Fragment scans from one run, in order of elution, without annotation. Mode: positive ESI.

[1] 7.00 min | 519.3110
148.0242  1 | 148.0306  1 | 148.0380  2 | 148.0447  1 | 240.2300  1 | 299.0589  1 | 399.1771  1 | 409.1610  1 | 409.1975  1 | 413.1918  1 | 437.1902  1 | 441.1868  2 | 441.2237  1 | 447.2892  30 | 451.2081  1 | 455.2395  1 | 459.1967  1 | 465.2235  1 | 469.1808  2 | 469.2191  1 | 473.2135  1 | 483.1949  1 | 483.2331  2 | 487.1562  1 | 487.1944  2 | 501.2097  3 | 501.2409  3 | 519.3097  100

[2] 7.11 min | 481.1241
121.1002  3 | 127.0379  7 | 131.0844  6 | 133.1000  5 | 135.0794  3 | 145.0482  6 | 145.0999  8 | 149.0947  4 | 157.0997  4 | 159.1153  8 | 161.0948  3 | 163.1103  3 | 169.0997  4 | 171.1153  6 | 173.1308  4 | 175.1100  4 | 185.1308  3 | 187.1099  6 | 237.1613  3 | 255.1717  4 | 287.1980  8 | 325.1408  3 | 371.1454  4 | 403.1706  4 | 431.1658  5 | 449.1755  5 | 463.1905  4 | 481.1216  100

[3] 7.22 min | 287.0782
121.1002  3 | 131.0845  3 | 135.0795  3 | 149.0948  3 | 157.0998  4 | 159.1153  3 | 171.1154  4 | 173.1310  7 | 177.0892  2 | 183.1151  2 | 185.0943  4 | 185.1308  3 | 191.1416  4 | 199.1100  5 | 199.1463  3 | 213.0889  3 | 213.1256  3 | 226.2145  100 | 227.1047  6 | 227.1411  6 | 231.0994  3 | 241.1204  3 | 241.1566  3 | 246.1440  3 | 269.1155  4 | 269.1509  5 | 270.2404  12 | 287.0753  5

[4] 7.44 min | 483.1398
121.1003  7 | 133.1001  7 | 139.1106  5 | 145.0999  5 | 147.1156  8 | 148.0368  5 | 149.0946  6 | 159.1149  5 | 161.1309  5 | 171.1153  6 | 189.1255  5 | 215.1056  5 | 217.1227  4 | 217.1417  4 | 223.1304  6 | 269.1541  7 | 275.1985  6 | 289.2136  11 | 290.2216  5 | 337.2169  6 | 341.1344  5 | 355.1515  4 | 373.1613  4 | 387.1781  5 | 405.1865  5 | 433.1825  6 | 451.1938  5 | 483.1391  100

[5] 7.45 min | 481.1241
133.0999  9 | 143.0512  7 | 143.0688  7 | 145.0996  7 | 147.0790  7 | 149.0947  7 | 159.1153  8 | 179.1052  9 | 283.1306  7 | 287.1977  7 | 311.1250  8 | 343.1495  9 | 353.1353  8 | 353.1717  8 | 371.1451  11 | 385.1602  10 | 389.1573  7 | 399.1398  7 | 403.1725  15 | 417.1518  8 | 421.1826  9 | 431.1667  14 | 431.2026  8 | 445.2174  7 | 449.1766  16 | 449.2138  8 | 463.1935  11 | 481.1233  100

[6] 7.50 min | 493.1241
131.0845  6 | 133.0677  5 | 133.1000  8 | 135.0794  5 | 143.0843  9 | 145.0999  8 | 148.0380  6 | 157.0998  8 | 159.1153  5 | 171.1152  7 | 173.1312  6 | 177.0895  6 | 211.1461  10 | 285.1822  6 | 355.1869  5 | 401.1562  6 | 415.1723  7 | 415.2083  5 | 429.1816  6 | 429.2237  6 | 443.1675  6 | 443.2026  5 | 457.2183  6 | 461.1761  12 | 461.2141  6 | 475.1957  10 | 475.2257  9 | 493.1232  100

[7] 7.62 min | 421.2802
121.1000  2 | 133.1000  2 | 142.0253  6 | 245.2243  5 | 262.2506  100 | 280.2610  18 | 288.2874  2 | 289.2907  8 | 301.1405  2 | 325.1774  2 | 329.1364  2 | 343.1512  2 | 343.1873  3 | 360.2267  6 | 361.1620  2 | 371.1825  3 | 378.2372  5 | 385.1978  2 | 386.2419  4 | 389.1563  3 | 389.1905  2 | 403.1716  3 | 403.2082  4 | 403.2696  4 | 421.2820  4

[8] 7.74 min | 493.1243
121.1000  12 | 133.0998  14 | 157.0996  13 | 177.0894  14 | 211.1460  13 | 323.1616  12 | 355.1511  13 | 355.1885  13 | 365.1708  13 | 369.1664  15 | 373.1620  12 | 383.1451  15 | 383.1830  14 | 397.1614  13 | 397.1963  17 | 415.1717  18 | 415.2083  17 | 419.1661  13 | 425.1928  17 | 433.1812  19 | 443.1668  22 | 443.2035  23 | 457.2183  18 | 461.1764  37 | 461.2136  19 | 475.1920  26 | 475.2292  37 | 493.1227  100

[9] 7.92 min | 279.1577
123.0795  4 | 131.0845  4 | 133.1000  4 | 145.0998  8 | 149.0220  100 | 149.0951  5 | 159.0791  6 | 159.1154  9 | 161.0947  4 | 173.0945  7 | 173.1308  8 | 177.0894  6 | 187.1098  9 | 191.1049  5 | 201.0891  4 | 201.1257  12 | 205.0836  5 | 205.1206  7 | 219.0998  8 | 219.1360  12 | 229.1199  6 | 233.1517  8 | 235.1094  7 | 247.1306  11 | 251.1613  4 | 261.1465  7 | 261.1823  5 | 279.1549  60

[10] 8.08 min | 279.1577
121.0637  4 | 121.1002  4 | 131.0845  5 | 135.0429  15 | 135.0792  4 | 137.0585  7 | 145.0999  7 | 149.0220  66 | 159.1154  11 | 163.0739  7 | 163.1102  7 | 173.0945  5 | 173.1308  7 | 177.0894  5 | 177.1258  8 | 187.1099  6 | 191.1051  5 | 201.1255  13 | 205.1204  18 | 219.1360  17 | 229.1204  7 | 233.1515  4 | 237.1465  7 | 247.1306  89 | 247.1666  4 | 261.1463  8 | 265.1407  4 | 279.1546  100

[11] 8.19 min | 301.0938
121.1001  46 | 131.0845  37 | 145.0999  55 | 149.0948  38 | 157.0998  45 | 159.1155  38 | 163.1105  36 | 171.1152  50 | 173.0946  42 | 183.1150  35 | 185.1305  38 | 195.1150  43 | 199.1099  52 | 209.1301  34 | 213.0891  38 | 213.1257  57 | 223.1104  37 | 223.1306  78 | 223.1673  46 | 227.1048  38 | 227.1406  41 | 241.1201  100 | 241.1563  53 | 251.1258  54 | 255.1357  53 | 255.1718  48 | 283.1306  43 | 283.1671  91

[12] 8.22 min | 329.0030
140.0095  12 | 174.9906  100 | 176.9876  50 | 216.0169  2 | 250.9979  9 | 252.9949  19 | 269.1514  3 | 283.1670  2 | 311.1619  4

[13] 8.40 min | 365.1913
145.1001  4 | 157.0999  3 | 159.1155  4 | 161.0949  3 | 185.1311  3 | 213.1257  4 | 227.1047  4 | 227.1410  5 | 231.1361  5 | 245.1150  3 | 245.1515  4 | 255.1359  4 | 259.1310  4 | 259.1678  4 | 269.1512  4 | 273.1100  5 | 273.1462  6 | 287.1618  9 | 291.1571  3 | 305.1359  3 | 305.1703  5 | 315.1565  6 | 319.1877  3 | 329.1712  3 | 333.1667  7 | 347.1807  5 | 347.2189  5 | 365.1909  100

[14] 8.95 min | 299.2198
121.1002  16 | 133.1001  24 | 135.1159  10 | 137.0950  10 | 147.1155  18 | 151.1104  9 | 161.1311  10 | 171.1152  10 | 189.1623  10 | 197.1306  11 | 199.1466  11 | 203.1776  11 | 207.1362  12 | 211.1463  9 | 217.1567  9 | 225.1254  9 | 235.1671  28 | 239.1045  11 | 239.1409  21 | 249.1464  16 | 249.1824  21 | 253.1562  10 | 263.1981  25 | 267.1933  24 | 281.1514  13 | 281.1894  10 | 281.2069  11 | 299.2169  100

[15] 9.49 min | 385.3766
121.1000  3 | 123.1158  4 | 133.0998  2 | 135.1155  2 | 145.0996  3 | 147.1153  3 | 149.0581  2 | 157.0995  2 | 159.1153  3 | 161.1310  3 | 175.1100  2 | 209.1304  2 | 275.1988  6 | 291.2270  12 | 303.1929  22 | 321.2031  3 | 321.2372  39 | 321.2758  3 | 324.3234  100 | 325.1768  3 | 331.2598  3 | 335.2181  4 | 349.1963  2 | 349.2707  2 | 353.1719  2 | 367.1871  2 | 367.2237  3 | 385.3786  13

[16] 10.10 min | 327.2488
121.1002  2 | 123.0792  1 | 123.1157  1 | 133.1001  3 | 135.1156  3 | 137.0948  2 | 147.1156  2 | 149.1314  2 | 151.1104  2 | 161.1310  2 | 165.1262  2 | 175.1465  2 | 179.1415  2 | 193.1572  2 | 231.2087  4 | 241.1929  2 | 249.2191  14 | 259.2036  3 | 277.2138  57 | 291.2296  1 | 295.2245  3 | 309.2397  2 | 313.2339  2 | 327.2478  100

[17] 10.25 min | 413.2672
121.1000  1 | 123.1155  1 | 148.0304  1 | 148.0377  1 | 233.2242  1 | 241.0846  1 | 308.2560  1 | 318.2504  1 | 319.2580  20 | 331.2249  1 | 335.2537  1 | 349.2682  40 | 395.2882  2 | 413.2655  100

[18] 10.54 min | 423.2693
127.1103  1 | 135.1154  1 | 149.0218  1 | 247.1457  1 | 250.1324  1 | 274.0318  1 | 329.0506  1 | 359.2553  1 | 363.2475  1 | 373.2713  1 | 380.9460  1 | 391.2817  1 | 407.9691  1 | 423.2683  100

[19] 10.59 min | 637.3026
147.1157  4 | 239.0444  3 | 337.0209  20 | 393.0832  18 | 469.1137  9 | 525.1760  36 | 581.2386  100 | 637.2980  60

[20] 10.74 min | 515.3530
121.0998  1 | 123.1154  1 | 125.0950  3 | 135.0789  1 | 148.0216  1 | 148.0281  1 | 148.0347  2 | 148.0417  1 | 148.0480  1 | 148.0546  1 | 153.0893  1 | 157.1208  1 | 167.1045  1 | 171.0999  1 | 189.1100  2 | 203.1260  4 | 227.1258  2 | 239.2346  1 | 241.1409  1 | 257.2451  1 | 259.1516  10 | 313.2711  24 | 448.3482  1 | 466.3590  1 | 497.3798  13 | 515.3531  100

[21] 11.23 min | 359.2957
123.1156  16 | 125.0182  3 | 143.8410  3 | 165.1616  7 | 166.1846  4 | 223.8389  6 | 233.8311  6 | 234.8695  7 | 263.7917  8 | 275.2397  6 | 283.9952  7 | 295.2970  100 | 325.0800  6 | 327.7759  8 | 359.2912  47

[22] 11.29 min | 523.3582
121.0998  1 | 159.1158  1 | 198.0591  1 | 211.0922  2 | 267.1170  1 | 283.2604  1 | 284.2643  1 | 360.2369  1 | 365.2628  3 | 381.2972  1 | 403.2791  2 | 425.7708  1 | 429.4065  1 | 435.1639  1 | 463.2996  16 | 465.3501  1 | 480.0211  1 | 482.2888  1 | 487.3355  2 | 495.8293  1 | 510.0280  1 | 511.0650  1 | 523.3568  100

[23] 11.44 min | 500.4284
123.1155  64 | 125.0949  63 | 131.1390  29 | 135.1154  63 | 137.1311  77 | 142.0026  34 | 160.9788  50 | 203.1273  68 | 245.2840  65 | 261.1374  41 | 265.3321  33 | 273.1345  59 | 279.2292  68 | 290.9567  58 | 294.1909  59 | 297.0923  59 | 311.3818  55 | 339.2289  58 | 401.3384  65 | 405.3701  94 | 415.4742  60 | 419.3145  96 | 419.3496  72 | 433.3643  100 | 451.3736  71 | 491.1304  68 | 495.8350  64 | 500.4239  88

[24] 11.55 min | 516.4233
158.8152  46 | 163.1470  85 | 222.1249  43 | 261.7318  83 | 264.0432  83 | 268.7824  87 | 278.0340  83 | 313.8917  74 | 374.9267  86 | 382.8423  99 | 389.3386  84 | 389.8557  82 | 399.8964  82 | 463.7693  77 | 466.8552  87 | 485.3796  100 | 491.7927  79 | 513.4828  97

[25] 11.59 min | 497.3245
133.0849  6 | 134.0880  2 | 177.1108  2 | 180.1448  2 | 196.8055  1 | 218.9083  2 | 219.1906  2 | 234.2920  2 | 261.2626  2 | 261.8586  2 | 274.8755  1 | 283.1729  12 | 284.1757  9 | 309.3338  2 | 357.3085  2 | 360.9741  2 | 369.4521  2 | 371.1595  13 | 391.2820  2 | 398.2389  2 | 412.1823  2 | 416.9240  2 | 422.3673  2 | 429.2914  3 | 461.3217  3 | 481.9454  2 | 497.3195  100

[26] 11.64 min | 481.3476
148.0157  1 | 148.0219  1 | 148.0280  1 | 148.0341  2 | 148.0410  1 | 148.0471  1 | 148.0532  1 | 148.1287  1 | 237.8357  1 | 260.7356  1 | 303.0975  1 | 325.2702  2 | 393.9456  1 | 401.1583  3 | 403.1716  3 | 413.2629  9 | 419.1675  1 | 421.8615  1 | 427.6690  1 | 433.1832  14 | 454.2914  1 | 470.3185  1 | 481.3466  100

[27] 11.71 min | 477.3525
209.1124  1 | 235.0492  2 | 236.0523  1 | 291.1118  4 | 292.1151  4 | 342.2933  1 | 347.1741  7 | 348.1775  16 | 403.2365  2 | 404.2397  10 | 460.3018  9 | 477.3513  100

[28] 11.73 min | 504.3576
151.0948  4 | 235.0500  5 | 243.1574  3 | 257.1726  5 | 283.2613  3 | 285.2039  4 | 291.1120  29 | 295.2609  6 | 347.1741  100 | 400.2608  2 | 403.2361  52 | 417.1371  3 | 422.1393  3 | 440.1516  6 | 459.2987  53 | 463.1662  5 | 487.4688  2 | 504.3620  60

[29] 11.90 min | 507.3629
206.9015  1 | 211.0919  1 | 220.2170  1 | 235.9450  1 | 238.2734  1 | 239.1234  1 | 292.7592  1 | 292.7794  1 | 337.1063  1 | 341.2554  1 | 344.7783  1 | 371.1592  4 | 386.0099  1 | 439.1468  1 | 507.3615  100

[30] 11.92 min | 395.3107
131.9732  2 | 133.0844  6 | 137.9886  2 | 195.1119  4 | 195.1208  13 | 196.1238  7 | 204.2143  2 | 309.9210  4 | 312.7903  4 | 319.3908  4 | 319.7346  4 | 344.0411  4 | 350.2984  5 | 395.3095  100

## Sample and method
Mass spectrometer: Orbitrap Fusion
Preparation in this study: Positive mode LC-MS/MS on an Orbitrap Fusion; MS2 acquisition.
Method: positive mode, MS2, Orbitrap Fusion
Title: DOM Interlab-LCMS 2021 - lab20
